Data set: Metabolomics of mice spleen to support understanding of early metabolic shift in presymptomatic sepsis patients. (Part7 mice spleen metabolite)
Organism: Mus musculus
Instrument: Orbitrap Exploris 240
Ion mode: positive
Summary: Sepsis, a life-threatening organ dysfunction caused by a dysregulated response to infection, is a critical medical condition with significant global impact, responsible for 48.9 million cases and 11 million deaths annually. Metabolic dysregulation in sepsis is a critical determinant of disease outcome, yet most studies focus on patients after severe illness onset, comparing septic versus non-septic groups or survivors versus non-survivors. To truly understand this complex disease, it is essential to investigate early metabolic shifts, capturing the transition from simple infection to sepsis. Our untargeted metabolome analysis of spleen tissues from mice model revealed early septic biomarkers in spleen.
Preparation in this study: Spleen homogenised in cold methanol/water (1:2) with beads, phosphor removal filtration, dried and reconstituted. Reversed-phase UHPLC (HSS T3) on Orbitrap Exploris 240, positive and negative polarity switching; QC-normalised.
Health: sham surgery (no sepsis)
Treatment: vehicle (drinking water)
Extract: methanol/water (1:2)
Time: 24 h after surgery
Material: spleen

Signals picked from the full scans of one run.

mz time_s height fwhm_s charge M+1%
652.984 284 4.8e5 3 - -
798.857 284 4.7e5 4 - -
719.372 284 4.7e5 3 - -
718.971 284 4.5e5 5 2 86
869.027 284 4.4e5 3 2 170
90.055 284 4.2e5 5 - -
784.962 284 3.9e5 4 - -
579.687 284 3.8e5 3 - -
715.470 284 3.4e5 3 - -
185.165 284 3.4e5 4 - -
643.923 284 3.3e5 5 - -
784.404 284 3.0e5 3 - -
882.954 284 3.0e5 3 - -
642.607 284 2.9e5 3 - -
882.580 284 2.8e5 4 - -
203.103 284 2.7e5 3 - -
711.956 284 2.6e5 3 - -
251.106 285 1.8e6 3 - -
645.643 285 1.1e6 3 - -
726.222 285 1.1e6 4 - -
645.532 285 1.0e6 3 3 66
719.172 285 1.0e6 3 - -
652.583 285 9.2e5 3 - -
725.972 285 8.3e5 3 2 99
245.113 285 8.1e5 3 - -
652.784 285 8.1e5 3 - -
726.098 285 8.1e5 4 2 48
726.349 285 8.0e5 3 - -
653.974 285 7.7e5 3 - -
653.793 285 7.5e5 3 - -
829.968 285 7.2e5 3 - -
815.727 285 7.0e5 3 - -
815.476 285 6.5e5 3 2 68
784.626 285 6.3e5 4 - -
263.124 285 5.5e5 3 - -
669.347 285 5.4e5 5 - -
645.978 285 5.2e5 3 - -
798.967 285 5.2e5 4 - -
654.158 285 5.1e5 3 - -
416.262 285 5.0e5 3 - -
706.666 285 4.9e5 3 - -
643.622 285 4.6e5 3 2 59
643.823 285 4.6e5 3 - -
653.700 285 4.5e5 4 - -
652.382 285 4.5e5 3 - -
804.401 285 4.3e5 3 - -
830.112 285 4.3e5 3 - -
829.825 285 4.2e5 3 - -
588.722 285 4.1e5 3 - -
804.527 285 3.9e5 3 - -
714.918 285 3.4e5 4 - -
829.681 285 3.4e5 3 - -
804.276 285 3.2e5 3 - -
588.805 285 3.1e5 7 - -
581.180 285 3.1e5 3 - -
630.688 285 3.0e5 3 - -
718.869 285 2.9e5 4 - -
882.830 285 2.9e5 3 - -
693.557 285 2.9e5 4 - -
669.620 285 2.9e5 5 - -
644.024 285 2.8e5 4 - -
729.364 285 2.6e5 3 - -
86.096 285 1.5e6 3 - -
343.209 285 7.2e5 3 - -
255.132 285 4.6e5 3 - -
669.436 285 4.4e5 3 - -
693.455 285 3.9e5 3 - -
693.356 285 3.1e5 3 - -
669.709 285 2.7e5 3 - -
424.217 286 5.9e5 3 - -
517.281 286 4.9e5 3 - -
669.527 286 2.8e5 4 - -
219.712 286 9.6e5 2 - -
487.251 286 8.8e5 3 - -
208.653 286 3.8e5 3 - -
303.145 287 1.9e6 3 1 16
286.187 287 9.1e5 3 - -
253.068 287 6.9e5 3 - -
162.076 287 2.6e5 3 - -
238.124 288 6.6e5 3 - -
473.272 288 6.4e5 3 - -
475.241 288 3.4e5 3 - -
127.050 288 3.2e5 2 - -
398.204 288 2.1e6 3 - -
488.265 288 1.5e6 2 2 47
363.212 288 1.1e6 3 3 57
264.095 288 6.8e5 3 - -
339.059 288 6.4e5 3 - -
344.721 288 3.9e5 2 - -
319.866 288 3.1e5 3 3 61
483.220 289 2.5e6 2 - -
288.203 289 1.6e6 3 1 13
290.135 289 1.6e6 3 - -
417.222 289 1.2e6 3 2 37
127.070 289 6.7e5 3 1 10
407.207 289 5.4e5 3 - -
229.155 289 4.8e5 3 - -
485.326 289 4.7e5 3 2 52
414.906 289 3.8e5 3 - -
359.723 289 3.7e5 3 - -
655.586 289 3.2e5 3 - -
272.124 289 2.9e5 3 - -
273.108 289 2.6e5 3 - -
592.655 290 2.3e6 3 3 103
258.145 290 4.4e5 4 - -
662.663 290 3.2e5 3 - -
315.194 290 2.9e5 4 - -
384.188 290 1.6e6 3 1 18
276.169 290 3.5e5 2 - -
301.205 291 1.6e6 3 2 30
311.124 291 1.0e6 3 - -
416.262 291 8.5e5 3 - -
279.101 291 5.5e5 4 - -
315.646 291 5.4e5 2 2 33
261.090 291 4.9e5 4 - -
630.285 291 3.4e5 4 - -
183.076 291 2.9e5 3 - -
255.095 291 2.7e5 3 - -
318.177 292 1.0e6 3 - -
222.656 292 9.4e5 2 2 20
252.159 292 7.4e5 9 1 15
359.265 292 6.3e5 3 - -
104.071 292 4.9e5 4 - -
237.163 292 2.9e5 3 - -
409.245 292 2.7e5 3 - -
656.763 292 2.6e5 3 - -
306.166 293 1.9e6 3 - -
445.733 293 1.5e6 3 2 37
477.249 293 1.2e6 3 - -
345.213 293 7.7e5 3 - -
517.161 293 6.6e5 3 - -
732.379 293 6.1e5 3 1 35
317.159 293 5.2e5 3 - -
260.160 293 4.8e5 3 - -
187.108 293 4.2e5 3 - -
74.060 293 3.5e5 23 - -
275.125 293 2.7e5 3 - -
288.155 293 2.6e5 3 - -
424.207 293 8.9e5 3 2 46
375.235 293 6.5e5 3 - -
604.896 293 4.1e5 3 2 74
403.599 293 3.9e5 3 3 48
440.225 293 3.7e5 3 - -
400.255 293 3.1e5 4 1 35
495.273 294 1.2e6 3 - -
603.262 294 7.5e5 3 - -
431.261 294 4.3e5 3 - -
317.182 294 2.6e5 3 - -
384.711 295 1.2e6 3 2 37
244.129 295 1.1e6 5 1 11
349.185 295 9.0e5 3 - -
345.225 295 2.7e5 3 - -
359.240 295 2.3e6 3 - -
401.731 295 1.0e6 3 2 39
415.197 295 9.5e5 3 2 49
401.982 295 9.4e5 3 - -
802.455 295 9.2e5 3 2 79
639.358 295 5.7e5 3 - -
237.090 295 5.6e5 3 - -
507.286 295 3.8e5 3 3 59
404.175 295 3.2e5 3 - -
426.246 295 3.1e5 3 - -
317.218 296 1.6e6 3 1 13
476.278 296 7.2e5 5 2 58
733.108 296 4.2e5 3 3 110
628.666 296 4.1e5 3 - -
733.274 296 3.8e5 3 - -
737.774 296 3.8e5 2 - -
285.580 296 3.4e5 3 - -
113.035 296 3.3e5 3 - -
628.808 296 3.1e5 3 - -
628.522 296 3.0e5 3 - -
272.682 296 2.7e5 3 - -
197.626 296 2.4e6 3 2 12
359.265 296 2.1e6 3 - -
604.318 296 1.4e6 3 - -
318.631 296 1.0e6 3 - -
283.158 296 9.7e5 3 1 21
356.745 296 9.3e5 3 2 27
640.414 296 7.5e5 3 2 62
234.650 296 7.4e5 3 - -
545.297 296 5.7e5 3 - -
468.293 296 5.1e5 3 - -
316.234 296 4.9e5 3 - -
427.278 296 4.6e5 3 - -
129.102 296 4.5e5 3 - -
302.662 296 4.5e5 3 - -
406.698 296 4.1e5 3 - -
318.127 296 3.8e5 3 - -
153.066 296 3.8e5 3 - -
613.971 296 3.6e5 4 - -
303.166 296 3.5e5 3 - -
614.172 296 3.1e5 3 - -
260.635 297 1.6e6 3 - -
432.220 297 7.2e5 3 - -
520.263 297 7.0e5 3 - -
518.282 297 4.8e5 3 - -
621.574 297 4.2e5 5 - -
621.372 297 3.8e5 3 - -
621.173 297 3.8e5 3 - -
776.214 297 3.6e5 3 - -
398.203 297 2.6e5 3 - -
471.220 298 2.2e6 3 1 21
422.240 298 1.5e6 3 - -
274.140 298 6.8e5 4 - -
711.922 298 3.2e5 8 - -
384.704 298 1.8e6 3 2 33
176.092 298 1.8e6 3 - -
482.236 298 1.2e6 3 - -
607.653 298 5.5e5 3 - -
231.134 298 5.4e5 3 - -
144.065 298 5.0e5 3 - -
301.133 298 4.4e5 3 - -
480.293 299 1.9e6 3 - -
725.946 299 1.7e6 3 2 75
852.961 299 6.9e5 3 2 92
427.233 299 4.6e5 3 - -
586.949 299 2.7e5 3 - -
291.119 300 1.1e6 2 - -
397.220 300 1.0e6 2 - -
260.160 300 9.6e5 3 - -
136.076 300 9.0e5 3 - -
273.108 300 7.5e5 2 - -
628.517 300 4.7e5 4 - -
315.166 300 4.3e5 3 - -
222.076 300 3.7e5 3 - -
879.521 300 3.0e5 5 - -
263.124 300 2.2e6 3 - -
635.380 300 1.2e6 3 - -
126.066 300 1.1e6 3 - -
794.224 300 9.6e5 3 - -
320.182 300 6.5e5 3 - -
336.096 300 5.3e5 3 - -
628.660 300 4.9e5 3 - -
389.251 300 4.8e5 3 - -
733.436 300 4.5e5 3 - -
628.945 300 4.2e5 3 - -
635.983 300 4.0e5 5 - -
193.064 300 3.8e5 3 - -
344.089 300 3.6e5 3 - -
529.651 300 3.5e5 3 3 67
879.721 300 3.5e5 5 - -
879.921 300 3.3e5 3 - -
678.386 300 3.2e5 4 - -
732.934 300 2.6e5 3 3 197
157.097 301 2.1e6 3 - -
635.581 301 1.3e6 3 - -
793.973 301 1.1e6 3 2 54
635.781 301 9.2e5 3 - -
147.076 301 7.2e5 3 - -
635.180 301 6.8e5 5 - -
793.723 301 6.0e5 3 1 51
284.101 301 5.8e5 3 - -
70.065 301 4.7e5 4 - -
529.484 301 3.0e5 4 3 101
72.081 301 2.8e5 4 - -
247.111 302 2.4e6 3 1 10
326.183 302 1.5e6 3 1 16
436.272 302 1.1e6 2 - -
441.209 302 1.0e6 3 - -
359.265 302 6.5e5 3 - -
340.198 302 5.9e5 3 - -
387.271 302 1.9e6 3 1 15
514.226 302 1.8e6 2 1 21
359.240 302 8.6e5 3 1 20
347.229 302 7.3e5 3 - -
459.292 302 3.4e5 3 - -
317.218 302 3.2e5 3 - -
437.250 302 3.1e5 3 - -
262.165 303 2.2e6 3 - -
529.225 303 1.2e6 3 - -
659.378 303 9.7e5 3 2 72
370.208 303 6.8e5 3 - -
187.108 303 6.1e5 3 - -
138.043 303 4.6e5 4 - -
460.288 303 3.9e5 2 - -
412.248 304 1.4e6 3 2 41
307.044 304 1.2e6 4 1 12
258.145 304 1.1e6 4 1 12
540.848 304 9.3e5 3 2 54
638.410 304 8.2e5 2 - -
310.176 304 6.8e5 8 1 23
369.013 304 5.1e5 3 - -
416.287 304 4.1e5 2 - -
388.255 304 3.3e5 3 - -
201.123 304 1.9e6 3 - -
217.118 304 1.3e6 3 - -
587.351 304 1.1e6 3 2 62
417.246 304 7.1e5 5 1 20
544.382 304 6.9e5 3 - -
359.192 304 4.8e5 3 - -
492.334 304 4.5e5 2 - -
391.903 304 4.3e5 2 3 60
437.267 304 3.6e5 3 - -
362.086 304 3.4e5 3 - -
301.151 304 2.7e5 4 - -
427.266 305 2.1e6 3 2 49
345.225 305 1.4e6 3 1 13
274.176 305 1.4e6 4 1 14
437.772 305 8.1e5 3 2 44
223.118 305 7.8e5 17 1 14
391.719 305 6.5e5 2 - -
272.695 305 6.2e5 3 - -
199.144 305 4.0e5 4 - -
314.091 306 2.2e6 3 2 25
402.271 306 1.6e6 3 1 21
630.998 306 1.3e6 3 3 91
627.175 306 7.8e5 3 1 27
333.156 306 4.6e5 3 - -
269.113 306 1.3e6 3 - -
359.265 306 1.1e6 3 1 18
488.235 306 1.1e6 3 1 20
303.166 306 5.8e5 3 - -
446.236 306 4.7e5 3 - -
374.240 306 3.7e5 3 - -
529.273 306 3.6e5 3 - -
358.172 306 3.3e5 3 - -
306.081 307 1.6e6 3 1 12
331.234 307 1.0e6 3 1 16
326.182 307 8.6e5 3 - -
418.231 307 4.9e5 3 - -
276.138 307 4.7e5 3 - -
331.198 307 4.4e5 3 - -
596.267 307 4.3e5 3 - -
322.055 307 3.5e5 3 - -
332.182 308 2.0e6 3 1 17
361.245 308 1.4e6 3 1 16
484.954 308 1.4e6 3 3 77
225.121 308 1.0e6 3 - -
271.075 308 7.2e5 4 1 10
556.236 308 5.1e5 3 - -
618.175 308 5.1e5 5 - -
772.215 308 4.9e5 3 2 64
726.927 308 4.0e5 3 2 82
401.215 308 3.7e5 3 - -
546.806 308 3.6e5 3 2 54
471.220 308 2.6e5 3 - -
387.271 308 1.5e6 3 1 19
488.972 308 1.1e6 3 3 86
207.080 308 7.2e5 3 - -
507.979 308 6.5e5 3 3 97
732.954 308 6.0e5 3 2 63
617.974 308 5.9e5 4 - -
147.076 308 4.9e5 3 - -
340.719 308 4.1e5 3 - -
617.774 308 3.8e5 3 - -
618.375 308 3.6e5 3 - -
771.964 308 3.6e5 4 2 130
528.799 308 3.0e5 3 - -
342.166 308 3.0e5 3 - -
364.873 308 2.6e5 3 - -
89.060 309 1.3e6 3 - -
241.118 309 1.2e6 3 - -
296.124 309 9.8e5 3 1 13
444.779 309 8.9e5 3 2 42
240.134 309 8.3e5 3 - -
239.103 309 7.0e5 3 - -
268.127 309 7.0e5 3 - -
258.174 309 4.4e5 3 - -
173.078 309 4.1e5 3 - -
229.118 309 3.9e5 3 - -
261.144 309 3.0e5 3 - -
133.086 309 2.6e5 3 - -
258.145 310 9.8e5 3 - -
245.113 310 4.2e5 3 - -
381.213 310 3.2e5 5 - -
666.386 310 1.2e6 3 2 79
259.129 310 7.9e5 3 - -
444.593 310 7.6e5 3 3 64
187.108 311 1.7e6 3 - -
467.225 311 1.7e6 4 1 24
551.304 311 1.2e6 3 1 26
544.255 311 1.1e6 3 - -
90.055 311 1.1e6 3 - -
369.140 311 6.5e5 2 - -
138.043 311 5.5e5 3 - -
177.087 311 5.0e5 5 - -
567.101 311 4.9e5 3 - -
114.055 311 4.8e5 3 - -
314.111 311 4.7e5 3 - -
203.103 311 4.1e5 3 - -
619.354 311 3.0e5 3 2 48
569.100 311 2.7e5 3 - -
573.648 312 1.7e6 3 3 81
253.118 312 1.2e6 3 1 13
291.049 312 1.0e6 4 1 12
243.183 312 5.5e5 3 - -
359.204 312 5.4e5 3 - -
159.028 312 4.6e5 4 - -
430.738 312 3.6e5 2 - -
485.358 312 3.4e5 3 - -
537.278 312 3.3e5 3 - -
604.350 312 3.2e5 3 - -
430.488 312 2.7e5 3 - -
302.195 312 6.6e5 3 - -
99.044 312 5.4e5 3 - -
603.383 312 3.8e5 3 - -
452.617 312 3.3e5 3 - -
362.086 313 1.1e6 3 - -
527.980 313 1.0e6 3 3 82
